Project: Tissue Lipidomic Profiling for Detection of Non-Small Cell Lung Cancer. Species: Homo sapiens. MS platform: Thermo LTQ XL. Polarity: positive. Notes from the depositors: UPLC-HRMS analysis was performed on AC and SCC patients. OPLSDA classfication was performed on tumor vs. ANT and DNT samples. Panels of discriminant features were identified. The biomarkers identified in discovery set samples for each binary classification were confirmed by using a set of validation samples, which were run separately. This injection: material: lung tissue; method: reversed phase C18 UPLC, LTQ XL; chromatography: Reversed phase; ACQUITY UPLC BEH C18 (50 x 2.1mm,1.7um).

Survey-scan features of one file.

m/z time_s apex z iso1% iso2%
422.3006 32 2.0e4 1 31 -
422.3066 32 2.0e4 - - -
146.1172 32 1.8e4 - - -
104.1049 37 8.5e4 - - -
130.1587 37 8.2e4 - - -
81.9872 37 6.9e4 - - -
104.1087 37 5.9e4 - - -
137.0454 37 4.6e4 - - -
114.0657 37 3.9e4 - - -
244.1930 37 3.1e4 - - -
105.0416 37 3.1e4 - - -
206.1380 37 2.8e4 - - -
76.0387 37 2.6e4 - - -
60.0802 37 2.5e4 - - -
134.0631 37 2.3e4 - - -
287.2437 37 1.4e4 - - -
144.1013 37 1.4e4 - - -
162.1152 37 1.3e4 - - -
300.2004 37 1.1e4 - - -
86.0958 37 1.1e4 - - -
256.1744 37 9.2e3 - - -
239.1478 37 7.3e3 - - -
74.0950 37 7.2e3 - - -
202.1796 37 5.3e3 - - -
788.8463 37 4.6e3 - - -
74.0594 42 4.2e4 - - -
250.1773 42 2.8e4 - - -
273.4902 42 2.0e4 - - -
226.1796 42 1.1e4 - - -
147.1122 42 1.0e4 - - -
132.1028 42 9.2e3 - - -
230.1743 42 8.3e3 - - -
1229.6622 42 6.5e3 - - -
163.1325 42 6.3e3 - - -
104.0699 42 6.3e3 - - -
258.2060 42 5.8e3 - - -
72.0802 42 5.8e3 - - -
199.1366 42 5.5e3 - - -
197.2949 42 5.0e3 - - -
53.5286 42 4.5e3 - - -
58.6172 42 4.5e3 - - -
68.7554 42 4.2e3 - - -
197.2136 47 3.2e4 - - -
199.1423 47 1.7e4 - - -
78.0907 47 1.4e4 - - -
429.7194 47 1.3e4 - - -
199.1470 47 1.2e4 - - -
170.0656 47 1.1e4 - - -
618.7932 47 1.0e4 - - -
966.8684 47 1.0e4 - - -
197.1331 47 6.7e3 - - -
156.0759 47 6.7e3 - - -
315.7153 47 5.8e3 - - -
755.3602 47 5.5e3 - - -
241.7196 47 5.5e3 - - -
60.4296 47 4.8e3 - - -
69.6363 47 4.4e3 - - -
190.9879 47 4.4e3 - - -
70.7851 47 3.8e3 - - -
78.9289 47 3.4e3 - - -
296.2583 52 7.0e4 - - -
283.7379 52 2.3e4 - - -
279.1620 52 1.8e4 - - -
332.3194 52 1.7e4 - - -
199.1391 52 1.2e4 - - -
171.1504 52 7.9e3 - - -
317.1139 52 6.0e3 - - -
170.0672 52 4.2e3 - - -
268.1044 52 3.9e3 - - -
298.2733 57 3.8e4 - - -
368.3140 57 1.7e4 - - -
133.0965 57 6.0e3 - - -
142.0260 57 3.5e3 - - -
103.1111 62 4.9e4 - - -
350.3043 62 2.8e4 - - -
314.3048 62 1.8e4 - - -
334.3094 62 1.4e4 - - -
330.3424 62 1.3e4 - - -
370.3352 62 1.2e4 - - -
286.3097 62 1.0e4 - - -
374.3030 67 7.6e4 - - -
242.2116 67 7.2e4 - - -
227.2111 67 1.4e4 - - -
393.3149 67 1.1e4 - - -
336.3211 67 1.0e4 - - -
415.3914 67 6.4e3 - - -
205.0742 67 4.0e3 - - -
338.3402 73 1.5e4 - - -
413.3789 73 1.4e4 - - -
352.3267 73 1.3e4 - - -
116.0704 73 5.4e3 - - -
142.9379 73 3.4e3 - - -
244.1908 78 8.3e4 - - -
200.1642 78 3.4e4 - - -
385.3531 78 1.8e4 - - -
281.2661 78 1.5e4 - - -
338.3444 78 6.9e3 - - -
407.3301 78 2.7e3 - - -
429.3767 83 6.0e4 - - -
88.0751 83 3.7e4 - - -
216.1590 83 2.0e4 - - -
184.0749 83 6.5e3 - - -
197.1165 83 2.8e3 - - -
391.2841 88 6.7e4 1 24 -
167.0126 88 6.4e4 - - -
186.0437 88 5.3e4 - - -
171.1489 88 3.9e4 - - -
358.3661 88 1.8e4 - - -
212.2001 88 1.1e4 - - -
234.9992 88 3.2e3 - - -
218.1390 94 8.7e3 - - -
96.0437 94 5.9e3 - - -
270.2425 99 6.3e4 - - -
173.1294 99 6.6e3 - - -
100.0751 99 6.0e3 - - -
164.0910 99 2.4e3 - - -
123.1159 99 2.0e3 - - -
270.2443 104 6.5e4 - - -
563.5494 104 3.1e4 - - -
424.2852 104 2.5e4 1 13 -
211.1688 104 1.9e4 1 10 -
99.0798 104 1.2e4 - - -
299.3044 104 8.8e3 - - -
256.2296 104 8.6e3 - - -
199.1493 104 7.5e3 - - -
242.1764 104 7.4e3 - - -
445.3722 104 5.8e3 - - -
125.0954 104 5.7e3 - - -
430.3607 104 5.3e3 - - -
244.1726 104 5.2e3 - - -
198.1872 104 4.0e3 - - -
244.1663 104 4.0e3 - - -
86.0593 104 3.0e3 - - -
249.1688 104 2.9e3 - - -
183.1010 104 2.6e3 - - -
81.0702 104 2.3e3 - - -
120.0439 104 2.1e3 - - -
59.0598 109 5.5e4 - - -
272.2213 109 4.5e4 - - -
387.3283 109 1.2e4 - - -
197.2166 109 1.1e4 - - -
114.0907 109 1.1e4 - - -
132.1022 109 9.2e3 - - -
244.2027 109 9.0e3 - - -
250.1795 109 6.0e3 - - -
171.1508 109 5.8e3 - - -
257.2294 109 5.5e3 - - -
244.2106 109 5.4e3 - - -
152.0709 109 4.0e3 - - -
430.3663 109 3.1e3 - - -
256.1774 109 2.4e3 - - -
149.1322 115 7.6e4 - - -
771.6463 115 4.9e4 1 45 -
198.1849 115 3.3e4 - - -
181.1583 115 2.8e4 - - -
193.1582 115 2.6e4 - - -
175.1476 115 1.6e4 - - -
181.1602 115 1.4e4 - - -
105.0693 115 1.3e4 - - -
454.3610 115 1.2e4 - - -
121.1006 115 1.1e4 - - -
85.0641 115 1.1e4 - - -
431.3884 115 9.3e3 - - -
431.3819 115 9.0e3 1 24 -
250.1767 115 8.8e3 - - -
83.0849 115 8.0e3 - - -
221.1748 115 7.9e3 - - -
186.0456 115 7.0e3 - - -
197.1297 115 5.5e3 - - -
61.0482 115 5.4e3 - - -
127.0747 115 5.2e3 - - -
91.0536 115 5.2e3 - - -
362.3000 115 4.6e3 - - -
175.1494 115 4.2e3 - - -
459.3828 115 3.9e3 - - -
794.6296 115 3.9e3 - - -
417.3673 115 3.6e3 - - -
216.1955 115 2.9e3 - - -
172.1342 115 2.6e3 - - -
445.3976 115 2.3e3 - - -
227.1652 120 7.6e4 1 11 -
244.1877 120 2.7e4 - - -
409.3091 120 2.0e4 - - -
454.3684 120 8.1e3 1 37 -
445.3792 120 2.8e3 - - -
268.1029 120 2.3e3 - - -
258.1721 120 2.2e3 - - -
241.7557 120 1.9e3 - - -
167.0128 125 7.7e4 - - -
290.1993 125 7.2e3 - - -
301.1432 125 2.7e3 - - -
385.3536 125 1.2e4 - - -
136.0612 125 5.3e3 - - -
466.3259 126 7.1e3 - - -
382.3662 126 6.5e3 1 28 -
466.3338 126 4.2e3 - - -
315.1212 126 2.2e3 - - -
178.1601 126 1.8e3 - - -
336.3251 126 1.7e3 - - -
116.0813 128 8.8e3 - - -
218.9739 129 1.9e3 - - -
334.3091 130 9.7e3 - - -
225.1502 130 9.1e3 - - -
109.0753 130 2.5e3 - - -
254.0328 130 2.0e3 - - -
142.1585 130 1.7e3 - - -
88.0751 131 4.8e4 - - -
334.3139 131 4.5e3 - - -
153.1017 131 3.2e3 - - -
261.9631 131 2.5e3 - - -
139.0497 131 1.7e3 - - -
186.0439 132 7.9e4 - - -
60.0438 132 3.4e4 - - -
195.1227 132 1.1e4 - - -
408.3122 132 5.7e3 - - -
171.9924 132 1.9e3 - - -
171.1491 133 5.0e4 - - -
61.0642 133 2.7e4 - - -
103.1223 133 9.6e3 - - -
456.4018 133 8.3e3 1 34 -
197.2188 133 6.1e3 - - -
456.4084 133 5.7e3 - - -
118.0606 133 3.6e3 - - -
254.0303 133 3.2e3 - - -
482.4171 133 3.0e3 - - -
97.0390 133 2.2e3 - - -
131.1174 133 1.9e3 - - -
316.3200 133 1.7e3 - - -
335.3158 134 1.8e3 - - -
199.1322 134 1.7e3 - - -
167.0129 135 8.7e4 - - -
558.4331 135 9.2e3 1 33 -
335.3120 135 2.3e3 - - -
189.1014 135 1.9e3 - - -
218.2109 135 1.7e3 - - -
234.9995 136 8.0e3 - - -
152.0700 136 7.5e3 - - -
628.1903 136 6.1e3 1 35 26
199.1430 136 4.1e3 - - -
176.1062 136 2.5e3 - - -
213.0039 136 2.3e3 - - -
226.1514 136 2.1e3 - - -
548.3901 136 2.0e3 - - -
142.9380 136 1.9e3 - - -
126.0543 136 1.8e3 - - -
1229.6902 136 1.8e3 - - -
151.0345 136 1.7e3 - - -
558.4421 137 4.6e3 - - -
78.0908 137 3.1e3 - - -
186.1502 137 2.4e3 - - -
629.1914 137 2.0e3 - - -
279.1651 137 1.9e3 - - -
618.9105 137 1.8e3 - - -
242.1770 138 7.8e3 - - -
628.2001 138 3.0e3 - - -
125.9858 140 2.1e4 - - -
168.1225 140 9.7e3 - - -
130.1594 140 2.5e3 - - -
365.2374 140 1.7e3 - - -
151.0967 141 6.0e3 - - -
193.9730 141 4.1e3 - - -
111.0546 141 3.0e3 - - -
967.0455 141 2.1e3 - - -
183.1023 141 2.0e3 - - -
122.0960 141 1.9e3 - - -
171.9910 142 2.9e3 - - -
181.1328 142 2.3e3 - - -
127.1224 142 1.8e3 - - -
171.1492 143 5.8e4 1 3 -
258.2054 143 2.6e3 - - -
291.2023 143 1.8e3 - - -
118.0858 144 3.1e4 - - -
110.0594 144 1.4e4 - - -
152.0711 144 5.0e3 - - -
123.0939 144 3.6e3 - - -
242.2109 144 2.9e3 - - -
618.9029 144 1.8e3 - - -
60.0438 145 3.5e4 - - -
61.0642 145 2.3e4 - - -
124.0749 145 3.6e3 - - -
579.5054 145 2.7e3 - - -
156.1015 145 1.9e3 - - -
197.1282 146 2.8e4 1 7 -
184.1706 146 3.5e3 - - -
174.1118 146 2.6e3 - - -
429.7961 146 2.3e3 - - -
137.0451 146 2.1e3 - - -
214.1432 146 1.7e3 - - -
167.0128 147 8.7e4 - - -
197.2134 147 6.0e3 - - -
132.0649 147 2.0e3 - - -
339.3441 147 1.7e3 - - -
61.0642 148 2.3e4 - - -
235.0020 148 3.2e3 - - -
254.0333 148 1.9e3 - - -
406.3313 150 1.4e4 - - -
144.1020 150 2.5e3 - - -
187.0463 150 1.8e3 - - -
79.0207 151 5.5e4 - - -
85.0582 151 3.1e4 - - -
284.2979 151 5.9e3 - - -
199.1486 151 3.1e3 - - -
193.9752 151 1.7e3 - - -
284.2945 154 4.8e4 1 7 -
105.0417 154 1.5e4 - - -
567.5788 154 8.5e3 - - -
567.5873 154 5.3e3 - - -
228.1980 154 4.9e3 - - -
199.1463 154 4.0e3 - - -
306.2757 154 3.4e3 - - -
213.0055 154 2.3e3 - - -
158.1170 154 2.1e3 - - -
456.4381 156 6.2e3 - - -
593.6040 156 5.9e3 - - -
197.2084 156 5.7e3 - - -
254.2107 156 3.1e3 - - -
138.0907 156 2.6e3 - - -
184.9848 156 2.2e3 - - -
295.0567 156 1.9e3 - - -
272.2218 159 3.8e4 1 9 -
59.0598 159 3.5e4 - - -
88.1114 159 1.6e4 - - -
619.6181 159 1.2e4 - - -
436.3374 159 1.2e4 1 22 -
593.5945 159 1.2e4 1 27 -
311.3126 159 1.1e4 - - -
332.2909 159 5.4e3 - - -
327.3357 159 4.6e3 - - -
273.4903 159 4.4e3 - - -
394.2614 159 3.2e3 - - -
456.4456 159 2.8e3 - - -
967.0675 159 2.1e3 - - -
151.0348 159 1.9e3 - - -
124.0863 159 1.8e3 - - -
232.0488 159 1.8e3 - - -
619.6099 161 1.7e4 1 43 -
272.2247 161 8.3e3 - - -
332.1522 161 4.5e3 - - -
184.1713 161 3.5e3 - - -
429.8105 161 2.6e3 - - -
623.6055 161 2.0e3 - - -
131.1172 161 1.8e3 - - -
125.0702 164 4.4e3 - - -
414.2670 166 5.4e3 - - -
172.1341 166 2.8e3 - - -
136.0620 166 2.8e3 - - -
413.2663 169 4.2e4 1 7 -
261.9601 169 4.2e3 - - -
310.3145 169 3.5e3 - - -
152.9465 169 2.1e3 - - -
392.2862 171 1.8e4 1 12 -
645.6247 171 4.1e3 - - -
97.0753 171 2.8e3 - - -
268.1064 171 2.4e3 - - -
132.0648 171 2.0e3 - - -
96.0471 171 1.8e3 - - -
275.2795 171 1.7e3 - - -
79.0207 174 5.9e4 - - -
337.3283 174 9.4e3 - - -
227.1663 174 6.9e3 - - -
312.3248 174 5.1e3 - - -
358.3067 174 3.7e3 - - -
353.3511 174 3.5e3 - - -
187.1275 174 2.5e3 - - -
358.3113 174 2.2e3 - - -
195.1374 174 1.7e3 - - -
197.1166 176 3.5e3 - - -
101.0706 176 3.4e3 - - -
371.3171 176 2.3e3 - - -
294.1545 176 2.1e3 - - -
386.3575 176 1.8e3 - - -
436.3428 179 1.5e4 - - -
257.2297 179 5.5e3 - - -
381.2958 179 3.0e3 - - -
414.3554 179 2.8e3 - - -
201.1631 179 2.6e3 - - -
414.3615 179 2.5e3 - - -
274.2777 179 2.3e3 - - -
199.1330 179 2.0e3 - - -
365.2385 179 2.0e3 - - -
326.2677 179 1.8e3 - - -
61.0642 181 2.6e4 - - -
436.3371 181 1.5e4 1 18 -
197.2174 181 6.8e3 - - -
356.3150 181 2.9e3 - - -
237.1840 181 2.6e3 - - -
160.1801 181 2.0e3 - - -
443.2647 181 2.0e3 - - -
350.2690 181 1.9e3 - - -
158.9655 181 1.8e3 - - -
228.1979 184 6.5e3 - - -
151.0970 184 5.4e3 - - -
194.1180 184 2.5e3 - - -
258.1720 184 2.3e3 - - -
135.0024 184 1.7e3 - - -
336.3299 186 5.2e3 - - -
199.1374 186 4.2e3 - - -
146.0818 186 3.6e3 - - -
255.1946 186 2.2e3 - - -
88.0751 189 4.6e4 - - -
